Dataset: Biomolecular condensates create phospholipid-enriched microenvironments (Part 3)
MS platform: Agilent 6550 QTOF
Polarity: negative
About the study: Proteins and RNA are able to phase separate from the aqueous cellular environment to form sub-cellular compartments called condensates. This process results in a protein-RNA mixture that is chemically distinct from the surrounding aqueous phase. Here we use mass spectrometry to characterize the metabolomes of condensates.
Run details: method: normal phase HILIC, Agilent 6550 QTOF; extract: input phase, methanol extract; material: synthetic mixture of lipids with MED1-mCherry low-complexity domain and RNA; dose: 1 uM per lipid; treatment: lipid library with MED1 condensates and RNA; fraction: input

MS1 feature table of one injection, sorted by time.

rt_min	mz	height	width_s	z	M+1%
2.51	184.038	1.3e4	13	-	-
2.51	206.997	9.6e3	7	-	-
2.53	315.166	3.5e4	4	-	-
2.54	82.962	1.9e4	25	-	-
2.56	262.140	2.3e4	4	-	-
2.56	534.004	8.8e3	5	-	-
2.56	256.055	6.2e3	9	-	-
2.58	171.043	3.3e4	16	-	-
2.58	273.160	1.4e4	4	-	-
2.60	184.977	5.8e3	6	-	-
2.61	132.868	1.5e4	4	-	-
2.61	162.983	5.3e3	6	-	-
2.61	387.082	5.2e3	4	-	-
2.61	171.086	4.6e3	4	-	-
2.61	397.021	4.3e3	6	-	-
2.63	512.060	3.0e4	6	-	-
2.63	514.057	1.8e4	6	-	-
2.63	483.051	1.3e4	10	-	-
2.63	595.051	9.7e3	7	-	-
2.63	513.056	7.7e3	5	-	-
2.63	204.046	6.9e3	5	-	-
2.63	165.020	4.5e3	4	-	-
2.64	331.157	1.0e4	9	-	-
2.64	330.164	9.9e3	17	-	-
2.64	119.036	9.7e3	17	-	-
2.64	197.974	9.5e3	14	-	-
2.64	251.176	7.1e3	6	-	-
2.64	485.045	6.5e3	4	-	-
2.66	123.950	1.0e4	14	-	-
2.68	327.147	1.0e4	4	-	-
2.68	125.947	9.2e3	18	-	-
2.71	218.009	1.8e4	8	-	-
2.71	220.007	9.6e3	7	-	-
2.71	241.574	9.1e3	16	-	-
2.71	802.088	8.9e3	7	-	-
2.73	154.019	3.1e4	12	-	-
2.73	249.081	2.6e4	18	2	23
2.73	525.198	1.1e4	14	-	-
2.73	283.030	8.9e3	6	-	-
2.73	1035.999	6.2e3	11	-	-
2.73	41.998	5.7e3	5	-	-
2.74	148.999	8.8e3	5	-	-
2.74	441.105	7.0e3	5	-	-
2.76	96.922	2.2e4	46	-	-
2.76	138.924	1.5e4	8	-	-
2.76	369.008	1.1e4	9	-	-
2.76	269.019	1.1e4	7	-	-
2.76	168.936	1.0e4	7	-	-
2.76	286.068	8.1e3	9	-	-
2.76	470.139	7.4e3	12	-	-
2.78	207.051	3.4e4	13	-	-
2.78	287.090	1.9e4	8	-	-
2.78	577.104	1.3e4	8	-	-
2.78	955.973	1.1e4	17	-	-
2.78	120.046	9.5e3	7	-	-
2.78	200.024	9.2e3	11	-	-
2.78	68.996	8.0e3	12	-	-
2.78	533.164	7.6e3	10	-	-
2.78	203.066	7.3e3	16	-	-
2.79	196.030	1.5e4	8	-	-
2.81	135.030	3.4e4	14	-	-
2.81	214.039	2.7e4	10	-	-
2.81	72.943	2.3e4	29	-	-
2.83	105.002	3.5e4	9	-	-
2.83	340.003	3.4e4	21	-	-
2.83	71.014	3.3e4	9	-	-
2.83	170.011	2.9e4	10	-	-
2.83	329.153	1.9e4	10	-	-
2.84	290.100	3.9e4	10	-	-
2.84	469.136	3.6e4	14	-	-
2.84	124.992	3.2e4	8	-	-
2.84	495.151	3.0e4	9	-	-
2.84	168.983	2.0e4	9	-	-
2.86	235.004	3.9e4	43	-	-
2.86	176.999	2.9e4	4	-	-
2.86	170.994	2.6e4	8	-	-
2.86	103.004	2.4e4	8	-	-
2.86	651.338	2.4e4	14	-	-
2.86	92.996	2.4e4	5	-	-
2.86	267.014	2.2e4	5	-	-
2.88	234.064	2.4e4	6	-	-
2.89	44.997	2.5e4	8	-	-
2.89	170.992	2.2e4	16	-	-
2.93	72.993	3.0e4	42	-	-
2.94	190.966	3.0e4	13	-	-
2.94	132.954	2.6e4	13	-	-
2.96	213.009	3.4e4	19	-	-
2.96	480.056	2.9e4	12	-	-
2.96	253.001	2.1e4	9	-	-
2.98	405.079	2.0e4	6	-	-
2.99	252.015	2.2e4	16	-	-
3.02	282.039	3.4e4	46	-	-
3.06	483.039	2.7e4	11	-	-
3.06	158.940	2.2e4	11	-	-
3.08	489.095	3.6e4	13	-	-
3.12	332.174	3.5e4	59	-	-
3.19	118.993	2.9e4	99	-	-
3.19	170.082	2.8e4	25	-	-
3.19	100.004	2.4e4	37	-	-
3.19	389.049	2.4e4	8	-	-
3.21	201.053	3.8e4	13	-	-
3.21	119.035	3.3e4	17	-	-
3.22	190.033	2.4e4	9	-	-
3.24	389.014	3.0e4	45	-	-
3.24	190.072	2.7e4	7	-	-
3.29	333.035	2.5e4	41	-	-
3.31	393.011	3.4e4	146	-	-
3.31	607.141	2.3e4	23	-	-
3.32	227.202	2.7e4	22	-	-
3.34	342.010	2.5e4	31	-	-
3.44	215.060	2.8e4	5	-	-
3.46	335.041	3.4e4	27	-	-
3.54	290.100	2.6e4	35	-	-
3.62	72.993	2.4e4	12	-	-
3.70	188.983	2.7e4	33	-	-
3.72	167.002	2.6e4	4	-	-
4.05	445.073	2.4e4	14	-	-
4.05	194.990	2.2e4	6	-	-
4.10	114.934	2.8e4	15	-	-
4.25	227.202	2.5e4	26	-	-
4.25	194.990	2.3e4	7	-	-
4.33	327.033	2.7e4	21	-	-
4.51	227.202	2.5e4	7	-	-
4.79	190.015	2.5e4	7	-	-
4.81	187.073	3.1e4	79	-	-
5.03	194.991	2.4e4	18	-	-
5.17	188.983	3.1e4	126	-	-
5.39	128.036	3.2e4	14	-	-
5.54	170.991	2.5e4	40	-	-
5.56	182.997	2.7e4	13	-	-
5.57	290.099	3.2e4	128	-	-
5.61	118.993	2.2e4	10	-	-
5.99	256.236	2.6e4	103	-	-
6.20	170.082	3.5e4	112	-	-
6.28	128.036	3.5e4	11	-	-
6.33	336.050	2.5e4	7	-	-
6.38	208.065	3.0e4	4	-	-
6.66	188.983	2.4e4	22	-	-
6.75	100.934	2.4e4	6	-	-
7.14	649.118	3.4e4	17	-	-
7.18	117.031	3.6e4	13	-	-
7.39	147.030	3.9e4	11	-	-
7.61	551.066	3.3e4	8	-	-
7.62	352.051	3.2e4	52	-	-
7.62	146.010	3.1e4	7	-	-
7.67	143.073	2.2e4	5	-	-
7.71	161.045	2.8e4	6	-	-
7.82	174.937	2.3e4	13	-	-
7.84	248.082	3.6e4	29	-	-
7.86	188.020	3.2e4	11	-	-
7.95	130.088	2.5e4	5	-	-
7.95	174.953	2.2e4	17	-	-
7.97	627.137	3.8e4	60	-	-
7.97	161.044	3.5e4	8	-	-
7.99	174.950	2.3e4	5	-	-
8.00	163.025	2.1e4	10	-	-
8.00	118.993	2.0e4	86	-	-
8.04	130.051	2.8e4	8	-	-
8.04	156.030	2.4e4	11	-	-
8.04	327.033	1.7e4	61	-	-
8.05	190.015	2.1e4	27	-	-
8.05	44.997	2.0e4	76	-	-
8.05	181.026	1.8e4	9	-	-
8.05	168.991	1.8e4	74	-	-
8.07	130.994	1.8e4	73	-	-
8.12	941.209	3.3e4	54	1	36
8.12	171.139	3.0e4	98	-	-
8.12	237.993	1.5e4	16	-	-
8.14	235.992	3.4e4	19	-	-
8.14	963.190	1.2e4	15	-	-
8.14	191.056	1.1e4	5	-	-
8.14	1255.280	1.0e4	11	-	-
8.15	130.088	1.3e4	7	-	-
8.15	143.075	1.1e4	68	-	-
8.15	325.310	8.9e3	14	-	-
8.17	249.978	1.5e4	12	-	-
8.19	649.116	2.2e4	36	-	-
8.19	87.009	1.3e4	12	-	-
8.19	607.155	1.2e4	9	-	-
8.20	71.014	3.8e4	15	-	-
8.20	314.966	3.6e4	14	-	-
8.20	143.108	2.2e4	76	-	-
8.20	386.974	1.6e4	8	-	-
8.20	628.140	9.6e3	13	-	-
8.22	241.217	3.9e4	125	-	-
8.22	188.982	3.3e4	185	-	-
8.22	242.988	1.8e4	74	-	-
8.22	703.071	1.0e4	14	-	-
8.22	135.971	1.0e4	69	-	-
8.22	176.999	1.0e4	19	-	-
8.22	313.972	9.8e3	8	-	-
8.24	213.186	2.0e4	72	-	-
8.24	219.102	8.5e3	12	-	-
8.25	157.124	2.8e4	93	-	-
8.25	220.989	1.8e4	76	-	-
8.25	129.092	1.6e4	69	-	-
8.25	180.991	1.1e4	68	-	-
8.25	342.943	9.4e3	6	-	-
8.25	213.150	9.2e3	36	-	-
8.25	329.036	8.7e3	11	-	-
8.27	302.996	1.1e4	14	-	-
8.29	401.301	1.6e4	9	-	-
8.29	192.991	1.4e4	69	-	-
8.29	314.927	9.8e3	13	-	-
8.29	158.939	8.1e3	5	-	-
8.30	234.158	3.4e4	113	-	-
8.30	170.992	2.1e4	77	-	-
8.30	225.009	2.0e4	16	-	-
8.30	297.280	1.7e4	71	-	-
8.30	136.994	1.4e4	68	-	-
8.30	220.940	1.1e4	6	-	-
8.30	1035.995	1.1e4	66	-	-
8.32	351.220	3.7e4	99	-	-
8.32	209.014	2.3e4	13	-	-
8.32	60.993	2.3e4	11	-	-
8.32	165.021	1.5e4	69	-	-
8.32	100.005	1.2e4	67	-	-
8.32	115.077	1.1e4	58	-	-
8.32	185.117	7.9e3	5	-	-
8.34	147.030	3.8e4	9	-	-
8.34	94.994	3.6e4	129	-	-
8.34	141.017	2.9e4	104	-	-
8.34	483.135	2.6e4	9	-	-
8.34	72.993	1.9e4	73	-	-
8.34	262.955	1.2e4	6	-	-
8.34	352.858	1.1e4	6	-	-
8.34	227.131	1.1e4	19	-	-
8.34	311.295	1.0e4	66	-	-
8.34	215.067	9.7e3	27	-	-
8.34	281.249	9.2e3	6	-	-
8.34	509.015	8.8e3	5	-	-
8.35	273.087	3.2e4	13	-	-
8.35	208.935	3.1e4	7	-	-
8.35	288.951	2.6e4	13	-	-
8.35	430.835	1.8e4	7	-	-
8.35	210.932	1.3e4	5	-	-
8.35	487.027	1.2e4	19	-	-
8.35	357.023	1.2e4	31	-	-
8.35	181.026	1.0e4	15	-	-
8.35	345.147	8.7e3	4	-	-
8.37	256.236	3.8e4	129	-	-
8.37	276.997	1.5e4	54	-	-
8.37	204.016	1.4e4	9	-	-
8.37	217.045	1.3e4	9	-	-
8.37	282.035	1.2e4	69	-	-
8.37	156.029	1.2e4	11	-	-
8.37	146.989	1.1e4	35	-	-
8.37	307.156	1.0e4	27	-	-
8.37	229.045	9.5e3	8	-	-
8.38	369.056	3.3e4	9	-	-
8.38	325.178	1.5e4	8	-	-
8.38	39.004	1.5e4	67	-	-
8.38	267.014	1.4e4	57	-	-
8.38	419.033	1.2e4	11	-	-
8.38	333.031	1.2e4	9	-	-
8.38	132.067	1.1e4	9	-	-
8.38	295.158	1.1e4	26	-	-
8.38	655.420	8.7e3	61	-	-
8.38	405.018	8.6e3	30	-	-
8.38	206.016	8.6e3	25	-	-
8.38	241.007	8.3e3	26	-	-
8.38	321.002	8.2e3	9	-	-
8.40	146.045	3.0e4	7	-	-
8.40	289.961	2.1e4	10	-	-
8.40	204.053	1.9e4	6	-	-
8.40	250.002	1.7e4	13	-	-
8.40	244.989	1.6e4	71	-	-
8.40	259.005	1.1e4	51	-	-
8.40	207.006	1.0e4	17	-	-
8.40	317.020	9.6e3	26	-	-
8.40	140.987	9.5e3	24	-	-
8.40	412.029	9.4e3	13	-	-
8.42	250.146	1.2e4	68	-	-
8.42	393.013	1.2e4	30	-	-
8.43	207.051	2.8e4	10	-	-
8.43	433.015	2.0e4	32	-	-
8.43	530.990	1.7e4	25	-	-
8.43	238.983	1.1e4	20	-	-
8.43	324.022	1.0e4	19	-	-
8.43	305.007	8.9e3	18	-	-
8.43	283.010	8.3e3	12	-	-
8.43	459.006	7.1e3	17	-	-
8.45	309.001	1.4e4	55	-	-
8.45	274.021	1.2e4	13	-	-
8.45	359.009	9.5e3	9	-	-
8.45	372.018	9.2e3	15	-	-
8.45	227.133	9.2e3	6	-	-
8.45	275.012	8.9e3	5	-	-
8.45	377.004	7.5e3	17	-	-
8.45	539.020	7.5e3	9	-	-
8.45	429.018	7.4e3	8	-	-
8.45	302.015	7.2e3	17	-	-
8.45	334.017	7.2e3	16	-	-
8.45	485.011	7.0e3	15	-	-
8.45	503.013	6.9e3	13	-	-
8.45	511.007	6.9e3	9	-	-
8.45	437.015	6.8e3	15	-	-
8.45	489.017	6.6e3	15	-	-
8.45	665.023	6.3e3	9	-	-
8.45	543.014	6.0e3	14	-	-
8.45	561.016	5.4e3	8	-	-
8.47	509.002	1.3e4	14	-	-
8.47	431.013	1.1e4	16	-	-
8.47	218.990	1.0e4	49	-	-
8.47	441.007	8.3e3	18	-	-
8.47	505.013	7.7e3	15	-	-
8.47	628.950	7.5e3	10	-	-
8.47	545.014	7.3e3	10	-	-
8.47	427.006	7.1e3	15	-	-
8.47	297.008	6.4e3	8	-	-
8.47	527.011	6.2e3	14	-	-
8.47	254.999	5.8e3	8	-	-
8.47	541.010	5.8e3	9	-	-
8.48	449.017	3.7e4	15	1	29
8.48	349.012	9.1e3	5	-	-
8.48	201.113	7.8e3	15	-	-
8.48	471.014	7.0e3	8	-	-
8.48	528.954	6.8e3	11	-	-
8.48	379.012	6.6e3	13	-	-
8.48	299.008	6.4e3	13	-	-
8.48	270.006	6.3e3	14	-	-
8.48	465.018	6.1e3	14	-	-
8.48	581.019	5.6e3	9	-	-
8.50	182.989	1.6e4	55	-	-
8.50	455.005	1.2e4	52	-	-
8.50	270.992	1.2e4	46	-	-
8.50	393.267	8.2e3	16	-	-
8.50	371.010	7.1e3	8	-	-
8.50	493.012	7.0e3	15	-	-
8.50	709.090	6.9e3	6	-	-
8.50	523.012	6.8e3	14	-	-
8.50	501.016	6.2e3	12	-	-
8.50	481.017	6.2e3	15	-	-
8.50	477.008	6.1e3	13	-	-
8.50	634.055	5.9e3	15	-	-
8.50	456.018	5.9e3	9	-	-
8.52	173.081	2.7e4	25	-	-
8.52	196.923	1.6e4	12	-	-
8.52	409.002	1.3e4	60	-	-
8.52	197.020	1.1e4	17	-	-
8.52	274.897	1.1e4	16	-	-
8.52	273.012	8.0e3	15	-	-
8.52	487.013	7.4e3	8	-	-
8.52	177.935	7.0e3	14	-	-
8.52	79.957	6.9e3	14	-	-
8.52	401.015	6.3e3	15	-	-
8.52	415.016	6.0e3	15	-	-
8.52	328.022	5.8e3	11	-	-
8.52	220.002	5.4e3	11	-	-
8.53	417.072	3.8e4	124	-	-
8.53	205.030	1.3e4	6	-	-
8.53	182.012	8.9e3	12	-	-
8.53	272.013	8.3e3	10	-	-
8.53	158.939	8.1e3	17	-	-
8.53	473.010	7.2e3	7	-	-
8.53	388.023	7.2e3	14	-	-
8.53	193.038	7.0e3	10	-	-
8.53	537.016	6.3e3	14	-	-
8.53	492.879	6.1e3	6	-	-
8.53	425.016	6.0e3	14	-	-
8.53	380.019	6.0e3	13	-	-
8.53	152.995	5.8e3	7	-	-
8.53	264.016	5.8e3	6	-	-
8.53	278.005	5.3e3	9	-	-
8.55	196.977	3.7e4	9	-	-
8.55	97.961	2.6e4	46	-	-
8.55	226.995	1.5e4	69	-	-
8.55	330.892	1.2e4	17	-	-
8.55	323.524	1.2e4	15	-	-
8.55	199.134	1.2e4	68	-	-
8.55	210.995	1.2e4	11	-	-
8.55	231.009	1.1e4	21	-	-
8.55	298.027	9.4e3	17	-	-
8.55	381.012	7.3e3	15	-	-
8.55	457.016	6.5e3	13	-	-
8.55	517.011	6.4e3	9	-	-
8.55	115.040	6.4e3	15	-	-
8.55	218.907	6.1e3	11	-	-
8.55	443.014	6.0e3	10	-	-
8.55	513.019	5.3e3	5	-	-
8.57	228.205	1.2e4	69	-	-
8.57	374.897	9.8e3	17	-	-
8.57	281.248	8.7e3	19	-	-
8.57	226.003	8.6e3	16	-	-
8.57	284.942	8.6e3	14	-	-
8.57	196.886	8.3e3	11	-	-
8.57	236.997	8.2e3	11	-	-
8.57	138.020	8.1e3	18	-	-
8.57	320.997	7.8e3	10	-	-
8.57	170.011	7.7e3	17	-	-
8.57	209.155	6.7e3	15	-	-
8.57	275.006	6.6e3	10	-	-
8.57	218.944	6.5e3	4	-	-
8.57	339.013	6.4e3	15	-	-
8.57	483.022	6.1e3	14	-	-
8.57	445.008	6.0e3	13	-	-
8.58	207.139	3.0e4	91	-	-
8.58	334.863	1.8e4	26	-	-
8.58	330.026	1.3e4	16	-	-
8.58	304.024	1.1e4	14	-	-
